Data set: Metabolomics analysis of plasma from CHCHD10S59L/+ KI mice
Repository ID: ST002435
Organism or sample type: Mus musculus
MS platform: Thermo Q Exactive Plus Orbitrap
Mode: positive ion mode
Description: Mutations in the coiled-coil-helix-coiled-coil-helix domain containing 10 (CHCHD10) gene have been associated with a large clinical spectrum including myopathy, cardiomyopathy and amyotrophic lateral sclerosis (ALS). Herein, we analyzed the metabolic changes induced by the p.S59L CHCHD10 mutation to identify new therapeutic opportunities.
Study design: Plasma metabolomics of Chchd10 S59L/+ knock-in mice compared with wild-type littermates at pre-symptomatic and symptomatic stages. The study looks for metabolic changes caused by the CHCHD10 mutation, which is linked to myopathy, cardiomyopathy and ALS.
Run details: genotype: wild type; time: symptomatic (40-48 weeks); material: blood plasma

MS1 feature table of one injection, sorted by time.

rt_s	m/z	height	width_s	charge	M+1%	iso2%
81	203.128	1.7e6	1	-	-	-
81	496.422	1.3e6	2	-	-	-
81	467.386	1.3e6	3	-	-	-
81	250.142	1.2e6	2	-	-	-
81	187.133	1.1e6	3	-	-	-
81	240.160	1.1e6	3	-	-	-
81	220.131	7.7e5	1	-	-	-
81	211.133	7.3e5	5	-	-	-
81	238.144	6.3e5	7	-	-	-
81	251.201	5.7e5	2	-	-	-
81	507.330	4.5e5	1	-	-	-
82	437.375	1.7e6	2	-	-	-
82	169.134	1.4e6	2	-	-	-
82	217.192	9.9e5	2	-	-	-
82	271.202	9.5e5	2	-	-	-
82	487.362	5.3e5	2	-	-	-
82	338.197	4.4e5	2	-	-	-
82	250.181	3.7e5	1	-	-	-
82	85.029	3.6e5	2	-	-	-
82	132.066	3.3e5	2	-	-	-
82	425.375	1.4e6	3	-	-	-
82	465.370	9.7e5	3	1	43	-
82	224.186	9.5e5	2	-	-	-
82	279.171	7.4e5	3	-	-	-
82	409.344	7.3e5	3	-	-	-
82	89.060	3.7e5	2	-	-	-
82	209.118	2.0e6	5	-	-	-
82	85.066	2.0e6	5	-	-	-
82	394.224	9.5e5	3	-	-	-
82	151.097	6.7e5	2	-	-	-
82	413.302	5.9e5	3	-	-	-
82	99.045	5.5e5	3	-	-	-
82	113.060	5.2e5	2	-	-	-
82	87.045	3.9e5	2	-	-	-
82	167.107	1.7e6	4	-	-	-
82	65.039	1.2e6	2	-	-	-
82	481.365	8.4e5	4	-	-	-
82	547.406	7.6e5	3	-	-	-
82	227.128	7.5e5	8	-	-	-
82	185.129	7.5e5	2	-	-	-
82	783.077	6.9e5	3	-	-	-
82	73.066	6.8e5	4	-	-	-
82	361.141	6.4e5	4	-	-	-
82	190.050	5.7e5	3	-	-	-
82	435.359	5.7e5	4	-	-	-
82	309.182	4.1e5	2	-	-	-
83	775.569	1.7e6	2	2	53	-
83	330.247	1.4e6	2	-	-	-
83	753.556	1.4e6	2	2	67	-
83	453.370	1.2e6	3	-	-	-
83	644.477	9.5e5	2	-	-	-
83	797.581	9.2e5	3	2	75	-
83	285.255	7.8e5	2	-	-	-
83	256.155	7.2e5	5	-	-	-
83	740.041	7.2e5	3	-	-	-
83	608.950	6.7e5	3	-	-	-
83	454.374	6.1e5	1	-	-	-
83	59.037	6.0e5	2	-	-	-
83	673.499	6.0e5	3	-	-	-
83	379.297	5.9e5	2	-	-	-
83	82.066	4.5e5	2	-	-	-
83	330.265	1.9e6	3	-	-	-
83	397.307	1.7e6	2	-	-	-
83	746.548	1.6e6	2	2	92	-
83	717.526	1.5e6	3	2	90	-
83	688.506	1.4e6	2	2	59	-
83	100.076	1.4e6	3	-	-	-
83	132.081	1.2e6	2	-	-	-
83	540.448	1.1e6	2	-	-	-
83	69.070	1.1e6	2	-	-	-
83	591.434	1.0e6	2	-	-	-
83	557.415	1.0e6	3	-	-	-
83	322.250	9.4e5	2	-	-	-
83	357.239	8.9e5	4	-	-	-
83	212.129	8.8e5	18	-	-	-
83	634.455	8.8e5	2	-	-	-
83	615.121	8.0e5	3	-	-	-
83	628.501	7.6e5	2	-	-	-
83	215.140	7.4e5	2	-	-	-
83	212.092	7.0e5	4	-	-	-
83	319.237	6.7e5	3	-	-	-
83	833.609	6.2e5	2	-	-	-
83	811.596	6.0e5	3	-	-	-
83	442.339	5.6e5	2	-	-	-
83	702.519	4.9e5	3	-	-	-
83	351.192	4.4e5	2	-	-	-
83	546.311	2.1e6	2	-	-	-
83	570.459	2.1e6	2	1	34	-
83	516.300	2.0e6	2	1	47	35
83	113.097	1.7e6	3	-	-	-
83	556.444	1.5e6	2	-	-	-
83	381.276	1.5e6	2	-	-	-
83	659.483	1.4e6	2	1	48	-
83	383.291	1.4e6	2	-	-	-
83	307.239	1.4e6	3	-	-	-
83	695.513	1.4e6	2	2	81	-
83	666.491	1.3e6	2	2	95	-
83	782.576	1.2e6	2	-	-	-
83	395.292	1.2e6	2	-	-	-
83	409.190	1.1e6	2	-	-	-
83	614.486	1.1e6	2	-	-	-
83	724.533	1.1e6	2	2	87	-
83	576.761	1.0e6	2	-	-	-
83	586.434	9.9e5	3	-	-	-
83	600.470	9.9e5	3	-	-	-
83	245.191	9.6e5	3	-	-	-
83	826.602	9.1e5	2	2	100	-
83	384.296	8.7e5	3	-	-	-
83	367.271	8.0e5	3	-	-	-
83	584.475	7.0e5	2	-	-	-
83	463.354	6.7e5	5	-	-	-
83	106.066	6.7e5	3	-	-	-
83	634.803	6.7e5	3	-	-	-
83	426.323	6.4e5	2	-	-	-
83	106.074	6.2e5	5	-	-	-
83	451.354	5.5e5	2	-	-	-
83	260.150	5.2e5	2	-	-	-
83	108.081	5.0e5	3	-	-	-
83	542.404	4.3e5	2	-	-	-
83	630.463	1.5e6	2	-	-	-
83	590.428	1.3e6	2	-	-	-
83	189.113	1.3e6	2	-	-	-
83	157.134	1.1e6	2	-	-	-
83	637.470	1.1e6	2	2	88	-
83	80.050	1.1e6	3	-	-	-
83	595.774	1.0e6	3	3	65	-
83	739.538	9.9e5	3	-	-	-
83	147.056	8.9e5	5	-	-	-
83	140.107	8.2e5	3	-	-	-
83	608.449	7.5e5	3	-	-	-
83	238.064	7.2e5	7	-	-	-
83	562.086	7.1e5	3	-	-	-
83	323.197	6.7e5	2	-	-	-
83	681.496	6.2e5	3	-	-	-
83	629.797	5.6e5	2	-	-	-
83	356.255	5.5e5	2	-	-	-
83	270.171	4.7e5	6	-	-	-
83	69.034	4.3e5	2	-	-	-
84	115.055	1.7e6	2	-	-	-
84	255.175	1.7e6	2	-	-	-
84	264.233	1.2e6	3	-	-	-
84	245.060	9.0e5	2	-	-	-
84	768.560	8.8e5	2	2	122	-
84	710.518	8.6e5	3	-	-	-
84	610.449	8.3e5	3	-	-	-
84	244.119	8.0e5	3	-	-	-
84	103.055	7.8e5	5	-	-	-
84	690.509	7.5e5	2	-	-	-
84	335.270	7.2e5	2	-	-	-
84	375.263	7.2e5	3	-	-	-
84	255.207	6.9e5	2	-	-	-
84	361.248	6.6e5	3	-	-	-
84	834.111	6.1e5	3	-	-	-
84	192.139	5.7e5	7	-	-	-
84	261.186	4.7e5	3	-	-	-
84	96.081	4.0e5	4	-	-	-
84	295.239	2.1e6	3	-	-	-
84	367.260	1.8e6	3	-	-	-
84	244.155	1.4e6	8	-	-	-
84	161.096	1.1e6	3	-	-	-
84	337.250	1.1e6	2	-	-	-
84	804.588	9.3e5	3	-	-	-
84	278.212	8.9e5	3	-	-	-
84	659.985	8.4e5	3	2	82	-
84	329.244	7.5e5	3	-	-	-
84	247.206	6.8e5	2	-	-	-
84	571.754	6.4e5	2	-	-	-
84	177.091	5.8e5	7	-	-	-
84	379.260	1.0e6	3	-	-	-
84	110.097	9.0e5	8	-	-	-
84	557.079	9.0e5	2	-	-	-
84	205.042	7.7e5	2	-	-	-
84	385.271	6.4e5	3	-	-	-
84	581.099	5.3e5	3	-	-	-
84	129.070	5.1e5	2	-	-	-
85	383.303	1.7e6	3	-	-	-
85	615.457	9.1e5	3	-	-	-
85	564.322	7.8e5	2	-	-	-
85	485.291	8.0e5	2	-	-	-
85	138.092	7.3e5	8	-	-	-
85	258.098	6.4e5	5	-	-	-
85	141.959	4.7e5	7	-	-	-
85	363.265	4.7e5	2	-	-	-
85	391.286	4.6e5	1	-	-	-
85	198.113	4.4e5	4	-	-	-
85	658.512	4.0e5	2	-	-	-
85	139.988	3.0e5	4	-	-	-
85	74.061	1.1e6	63	-	-	-
85	401.157	3.7e5	3	-	-	-
85	231.175	3.7e5	2	-	-	-
85	287.165	3.0e5	2	-	-	-
85	276.197	2.1e6	3	-	-	-
85	227.176	2.1e6	4	-	-	-
85	322.202	2.0e6	5	1	24	-
85	128.107	1.4e6	9	-	-	-
85	259.171	1.1e6	3	-	-	-
85	248.202	1.0e6	3	-	-	-
85	277.181	9.2e5	6	-	-	-
85	438.299	8.4e5	2	-	-	-
85	193.144	8.0e5	5	-	-	-
